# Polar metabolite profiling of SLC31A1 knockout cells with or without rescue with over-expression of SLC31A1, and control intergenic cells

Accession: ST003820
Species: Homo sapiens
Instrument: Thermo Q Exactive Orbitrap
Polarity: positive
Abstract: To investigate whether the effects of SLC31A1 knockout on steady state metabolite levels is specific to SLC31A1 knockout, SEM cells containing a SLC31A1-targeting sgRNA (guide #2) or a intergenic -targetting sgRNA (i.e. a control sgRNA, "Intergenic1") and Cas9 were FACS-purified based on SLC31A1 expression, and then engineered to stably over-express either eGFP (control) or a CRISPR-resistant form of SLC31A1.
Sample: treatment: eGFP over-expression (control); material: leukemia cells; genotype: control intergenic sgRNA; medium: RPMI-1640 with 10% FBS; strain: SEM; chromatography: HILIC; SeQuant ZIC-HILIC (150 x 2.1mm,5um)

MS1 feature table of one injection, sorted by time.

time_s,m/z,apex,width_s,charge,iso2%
133,212.150,5.7e5,16,-,-
135,174.149,8.8e5,13,-,-
135,431.037,8.7e5,11,-,-
135,184.060,5.0e5,16,-,-
137,169.145,2.0e6,13,-,-
137,89.071,1.6e6,18,-,-
137,154.134,1.4e6,22,-,-
137,75.055,8.8e5,13,-,-
137,133.086,7.3e5,21,-,-
137,173.140,7.2e5,10,-,-
137,166.134,6.9e5,11,-,-
137,171.160,6.7e5,16,-,-
137,114.055,4.6e5,11,-,-
138,152.118,2.6e6,18,-,-
138,139.123,1.9e6,16,-,-
138,143.081,1.4e6,14,-,-
138,196.156,1.2e6,27,-,-
138,181.145,1.2e6,26,-,-
138,153.102,1.0e6,18,-,-
138,185.140,9.4e5,14,-,-
138,240.180,9.2e5,13,-,-
140,137.071,3.0e6,16,-,-
140,217.104,4.9e5,11,-,-
146,399.171,2.2e6,40,-,-
146,196.126,9.9e5,16,-,-
146,483.204,5.9e5,34,-,-
146,280.039,3.9e5,19,-,-
146,800.617,3.9e5,16,-,-
148,327.139,2.2e6,24,-,-
148,167.081,1.4e6,16,-,-
148,124.076,5.4e5,16,-,-
148,255.106,4.1e5,23,-,-
151,117.066,2.7e6,6,-,-
151,170.092,2.3e6,6,-,-
151,116.082,1.8e6,6,-,-
151,211.119,1.5e6,8,-,-
151,146.165,9.7e5,8,-,-
151,246.135,9.1e5,8,-,-
151,192.113,5.9e5,8,-,-
154,189.098,2.1e6,23,-,-
154,241.091,1.1e6,23,-,-
154,221.124,9.5e5,23,-,-
154,259.080,8.7e5,19,-,-
154,181.026,8.5e5,11,-,-
154,138.091,5.5e5,19,-,-
154,145.072,4.0e5,34,-,-
159,168.123,9.4e5,19,-,-
159,82.065,7.6e5,67,-,-
159,157.170,5.2e5,37,-,-
159,208.016,5.0e5,31,-,-
161,127.050,1.3e6,19,-,-
161,345.163,6.1e5,51,-,-
161,397.156,5.5e5,34,-,-
162,187.082,2.0e6,24,-,-
162,89.060,8.4e5,26,-,-
162,130.134,5.7e5,14,-,-
162,219.109,5.6e5,21,-,-
166,86.084,1.7e6,37,-,-
166,123.079,8.6e5,11,-,-
167,102.091,5.7e5,77,-,-
169,315.139,1.3e6,29,-,-
169,142.123,4.0e5,113,-,-
170,298.097,9.0e5,18,-,-
170,86.073,7.3e5,53,-,-
170,471.204,6.4e5,29,-,-
170,85.073,5.8e5,13,-,-
170,385.170,3.7e5,40,-,-
172,313.136,1.1e6,31,-,-
172,431.037,9.7e5,16,-,-
172,268.960,8.7e5,47,-,-
172,259.115,4.1e5,32,-,-
174,157.061,1.5e6,14,-,-
174,96.044,1.4e6,10,-,-
174,229.104,1.4e6,16,-,-
174,313.123,7.9e5,26,-,-
174,294.054,6.5e5,23,-,-
174,89.107,5.7e5,61,-,-
174,261.130,4.4e5,26,-,-
174,293.157,4.2e5,19,-,-
175,202.180,3.3e6,18,-,-
175,137.071,2.9e6,19,-,-
175,158.129,1.0e6,43,-,-
175,230.140,7.8e5,14,-,-
175,213.135,6.8e5,18,-,-
175,235.166,5.6e5,16,-,-
175,151.106,5.5e5,21,-,-
175,159.088,4.9e5,27,-,-
177,207.124,3.2e6,14,-,-
177,156.077,3.1e6,11,-,-
177,206.104,3.0e6,14,-,-
177,118.086,2.8e6,98,-,-
177,191.093,2.8e6,19,-,-
177,205.108,2.8e6,13,-,-
177,197.103,2.7e6,13,-,-
177,127.098,2.6e6,102,-,-
177,153.077,2.6e6,11,-,-
177,218.175,2.5e6,18,-,-
177,195.124,2.5e6,14,-,-
177,164.082,2.4e6,14,-,-
177,189.113,2.4e6,13,-,-
177,232.119,2.4e6,13,-,-
177,195.088,2.3e6,11,-,-
177,209.103,2.3e6,13,-,-
177,234.135,2.3e6,13,-,-
177,218.104,2.3e6,13,-,-
177,125.107,2.2e6,14,-,-
177,182.092,2.2e6,13,-,-
177,124.050,2.1e6,13,-,-
177,150.066,2.1e6,14,-,-
177,158.117,2.0e6,16,-,-
177,178.097,2.0e6,14,-,-
177,180.113,2.0e6,13,-,-
177,183.088,2.0e6,13,-,-
177,236.114,1.9e6,13,-,-
177,223.119,1.9e6,11,-,-
177,168.077,1.9e6,14,-,-
177,177.077,1.8e6,13,-,-
177,162.102,1.8e6,13,-,-
177,96.068,1.7e6,10,-,-
177,247.130,1.7e6,14,-,-
177,142.061,1.7e6,13,-,-
177,85.065,1.7e6,18,-,-
177,196.108,1.7e6,11,-,-
177,171.124,1.6e6,29,-,-
177,224.114,1.6e6,14,-,-
177,250.130,1.6e6,13,-,-
177,221.103,1.6e6,11,-,-
177,185.103,1.6e6,14,-,-
177,180.088,1.5e6,13,-,-
177,235.119,1.5e6,13,-,-
177,192.088,1.4e6,14,-,-
177,164.118,1.4e6,13,-,-
177,235.130,1.4e6,21,-,-
177,97.063,1.4e6,32,-,-
177,233.151,1.4e6,29,-,-
177,243.135,1.4e6,14,-,-
177,219.124,1.4e6,14,-,-
177,262.130,1.4e6,19,-,-
177,248.114,1.4e6,11,-,-
177,209.140,1.4e6,14,-,-
177,171.087,1.3e6,11,-,-
177,222.098,1.3e6,11,-,-
177,210.098,1.3e6,13,-,-
177,180.077,1.3e6,11,-,-
177,245.114,1.3e6,13,-,-
177,244.119,1.3e6,13,-,-
177,143.118,1.2e6,8,-,-
177,113.082,1.2e6,19,-,-
177,214.109,1.2e6,13,-,-
177,197.140,1.2e6,14,-,-
177,186.149,1.2e6,16,-,-
177,207.088,1.2e6,11,-,-
177,271.130,1.1e6,11,-,-
177,227.114,1.1e6,11,-,-
177,194.092,1.1e6,11,-,-
177,213.098,1.1e6,13,-,-
177,275.125,1.1e6,11,-,-
177,186.124,1.1e6,13,-,-
177,263.125,1.1e6,13,-,-
177,252.109,1.1e6,13,-,-
177,153.102,1.1e6,13,-,-
177,234.098,1.1e6,11,-,-
177,204.088,1.1e6,11,-,-
177,221.140,1.0e6,13,-,-
177,225.098,1.0e6,11,-,-
177,217.108,1.0e6,14,-,-
177,151.087,1.0e6,14,-,-
177,264.145,1.0e6,18,-,-
177,182.103,1.0e6,13,-,-
177,266.125,1.0e6,8,-,-
177,230.103,1.0e6,19,-,-
177,200.093,9.8e5,11,-,-
177,248.150,9.8e5,14,-,-
177,203.093,9.5e5,22,-,-
177,251.125,9.5e5,18,-,-
177,236.150,9.5e5,14,-,-
177,241.119,9.2e5,14,-,-
177,198.087,9.2e5,10,-,-
177,198.124,9.2e5,14,-,-
177,136.050,9.1e5,13,-,-
177,239.114,9.0e5,18,-,-
177,254.125,9.0e5,13,-,-
177,276.145,8.9e5,14,-,-
177,186.087,8.9e5,8,-,-
177,154.061,8.8e5,14,-,-
177,280.140,8.8e5,8,-,-
177,111.066,8.7e5,37,-,-
177,135.079,8.6e5,50,-,-
177,169.097,8.5e5,21,-,-
177,166.134,8.5e5,11,-,-
177,146.071,8.4e5,18,-,-
177,208.108,8.3e5,18,-,-
177,260.114,8.3e5,14,-,-
177,199.082,8.2e5,14,-,-
177,303.156,8.0e5,21,-,-
177,219.099,7.9e5,18,-,-
177,203.129,7.9e5,11,-,-
177,268.140,7.8e5,10,-,-
177,151.061,7.8e5,14,-,-
177,251.114,7.7e5,10,-,-
177,247.166,7.7e5,54,-,-
177,220.156,7.7e5,30,-,-
177,212.103,7.5e5,18,-,-
177,291.156,7.3e5,19,-,-
177,231.124,7.2e5,18,-,-
177,135.055,7.2e5,11,-,-
177,162.066,7.2e5,24,-,-
177,257.114,7.2e5,14,-,-
177,191.104,7.2e5,18,-,-
177,160.087,7.2e5,14,-,-
177,274.130,7.1e5,16,-,-
177,147.066,7.1e5,51,-,-
177,272.125,7.1e5,11,-,-
177,185.140,7.0e5,34,-,-
177,279.157,7.0e5,27,-,-
177,125.034,6.9e5,10,-,-
177,241.129,6.8e5,8,-,-
177,249.135,6.8e5,16,-,-
177,200.103,6.7e5,18,-,-
177,166.061,6.7e5,11,-,-
177,284.125,6.7e5,14,-,-
177,210.124,6.7e5,22,-,-
177,194.129,6.5e5,14,-,-
177,287.161,6.3e5,21,-,-
177,282.146,6.2e5,18,-,-
177,119.060,6.1e5,40,-,-
177,287.125,6.1e5,16,-,-
177,189.077,6.0e5,22,-,-
177,307.151,6.0e5,10,-,-
177,304.152,6.0e5,16,-,-
177,312.157,5.9e5,14,-,-
177,233.139,5.9e5,16,-,-
177,272.162,5.8e5,50,-,-
177,233.103,5.8e5,11,-,-
177,99.068,5.7e5,23,-,-
177,126.085,5.7e5,82,-,-
177,180.096,5.6e5,26,-,-
177,163.061,5.5e5,13,-,-
177,305.136,5.4e5,14,-,-
177,184.119,5.4e5,16,-,-
177,179.112,5.4e5,89,-,-
177,239.150,5.4e5,21,-,-
177,215.114,5.2e5,13,-,-
177,251.161,5.2e5,16,-,-
177,283.130,5.1e5,11,-,-
177,113.084,5.1e5,78,-,-
177,150.085,5.0e5,81,-,-
177,178.117,4.9e5,54,-,-
177,154.108,4.8e5,32,-,-
177,204.159,4.8e5,21,-,-
177,306.167,4.8e5,10,-,-
177,192.077,4.7e5,13,-,-
177,159.113,4.7e5,27,-,-
177,110.079,4.5e5,61,-,-
180,267.156,4.8e5,16,-,-
180,102.055,4.2e5,46,-,-
182,144.113,2.5e6,21,-,-
182,222.135,2.2e6,14,-,-
182,131.081,2.1e6,14,-,-
182,211.119,2.0e6,14,-,-
182,184.108,1.9e6,14,-,-
182,246.135,1.6e6,13,-,-
182,116.082,1.6e6,21,-,-
182,238.130,1.5e6,14,-,-
182,233.114,1.4e6,13,-,-
182,182.129,1.4e6,14,-,-
182,172.108,1.4e6,14,-,-
182,199.119,1.4e6,14,-,-
182,261.146,1.3e6,16,-,-
182,249.146,1.2e6,14,-,-
182,225.134,1.1e6,19,-,-
182,273.146,1.1e6,16,-,-
182,277.141,1.0e6,18,-,-
182,252.145,1.0e6,14,-,-
182,226.130,1.0e6,14,-,-
182,221.114,9.6e5,19,-,-
182,152.093,9.6e5,14,-,-
182,289.141,9.5e5,13,-,-
182,228.124,8.8e5,16,-,-
182,286.141,8.6e5,18,-,-
182,265.141,8.6e5,14,-,-
182,275.161,8.5e5,19,-,-
182,274.141,8.0e5,13,-,-
182,263.161,7.7e5,13,-,-
182,260.151,7.7e5,13,-,-
182,237.146,7.1e5,14,-,-
182,298.141,6.9e5,14,-,-
182,246.170,6.8e5,32,-,-
182,201.113,6.6e5,16,-,-
182,318.167,6.0e5,13,-,-
182,84.044,5.7e5,37,-,-
182,130.061,5.3e5,26,-,-
182,207.135,5.0e5,14,-,-
182,201.135,4.9e5,10,-,-
182,187.119,4.8e5,34,-,-
182,290.172,4.6e5,16,-,-
182,342.167,4.4e5,10,-,-
183,145.097,2.5e6,13,-,-
183,172.072,1.9e6,64,-,-
183,208.156,1.1e6,48,-,-
183,258.135,1.0e6,13,-,-
183,98.079,9.2e5,32,-,-
183,212.114,9.2e5,14,-,-
183,255.135,9.1e5,13,-,-
183,74.079,8.6e5,14,-,-
183,240.145,7.4e5,18,-,-
183,288.157,7.3e5,18,-,-
183,276.157,6.2e5,13,-,-
183,246.146,6.1e5,29,-,-
183,305.172,5.4e5,16,-,-
183,223.130,5.0e5,35,-,-
183,260.162,4.8e5,51,-,-
185,176.106,9.5e5,14,-,-
185,108.068,5.6e5,24,-,-
186,144.982,6.3e5,22,-,-
186,227.066,4.3e5,29,-,-
188,97.040,2.7e6,13,-,-
191,141.066,3.3e6,30,1,-
191,417.021,2.9e6,18,1,-
191,239.175,7.4e5,19,-,-
193,86.084,1.9e6,29,-,-
193,355.064,8.8e5,14,-,-
193,70.065,8.3e5,66,-,-
193,120.065,7.4e5,19,-,-
193,173.140,4.0e5,19,-,-
193,156.065,3.9e5,108,-,-
198,330.167,5.0e5,6,-,-
199,130.086,1.8e6,18,-,-
199,148.097,1.3e6,19,-,-
199,187.071,1.2e6,19,-,-
199,355.145,9.2e5,24,-,-
202,313.152,5.3e5,13,-,-
204,124.082,7.4e5,8,-,-
204,301.137,5.0e5,24,-,-
206,311.074,3.3e6,19,1,-
207,117.066,3.2e6,6,-,-
207,207.124,3.1e6,6,-,-
207,156.077,3.1e6,6,-,-
207,131.081,3.0e6,6,-,-
207,197.103,2.9e6,6,-,-
207,145.097,2.9e6,6,-,-
207,195.124,2.8e6,6,-,-
207,218.104,2.8e6,6,-,-
207,232.119,2.7e6,6,-,-
207,234.135,2.7e6,6,-,-
207,209.103,2.6e6,6,-,-
207,259.129,2.6e6,16,-,-
207,184.108,2.4e6,6,-,-
207,216.124,2.4e6,6,-,-
207,222.135,2.3e6,6,-,-
207,178.097,2.3e6,6,-,-
207,195.088,2.2e6,6,-,-
207,180.113,2.2e6,6,-,-
207,158.092,2.1e6,6,-,-
207,211.119,2.1e6,6,-,-
207,168.077,2.1e6,6,-,-
207,236.114,2.1e6,6,-,-
207,247.130,2.0e6,6,-,-
207,182.129,1.9e6,6,-,-
207,180.088,1.9e6,6,-,-
207,261.146,1.9e6,6,-,-
207,221.103,1.9e6,8,-,-
207,238.130,1.9e6,6,-,-
207,209.140,1.8e6,6,-,-
207,172.108,1.8e6,6,-,-
207,223.119,1.8e6,6,-,-
207,142.061,1.8e6,6,-,-
207,246.135,1.8e6,6,-,-
207,245.114,1.8e6,6,-,-
207,250.130,1.8e6,6,-,-
207,196.108,1.8e6,6,-,-
207,219.124,1.7e6,6,-,-
207,244.119,1.6e6,6,-,-
207,248.114,1.5e6,8,-,-
207,273.146,1.5e6,6,-,-
207,271.130,1.5e6,8,-,-
207,224.114,1.5e6,6,-,-
207,277.141,1.5e6,11,-,-
207,226.130,1.4e6,6,-,-
207,289.141,1.4e6,8,-,-
207,264.146,1.3e6,8,-,-
207,207.088,1.3e6,8,-,-
207,222.098,1.3e6,8,-,-
207,180.077,1.3e6,6,-,-
207,230.103,1.3e6,6,-,-
207,170.129,1.3e6,6,-,-
207,212.114,1.2e6,8,-,-
207,217.108,1.2e6,8,-,-
207,291.156,1.2e6,8,-,-
207,235.119,1.2e6,8,-,-
207,210.099,1.2e6,6,-,-
207,153.102,1.2e6,6,-,-
207,186.124,1.2e6,8,-,-
207,237.134,1.1e6,14,-,-
207,248.150,1.1e6,8,-,-
207,129.066,1.1e6,6,-,-
207,286.141,1.1e6,8,-,-
207,192.113,1.1e6,8,-,-
207,255.135,1.1e6,8,-,-
207,265.141,1.1e6,10,-,-
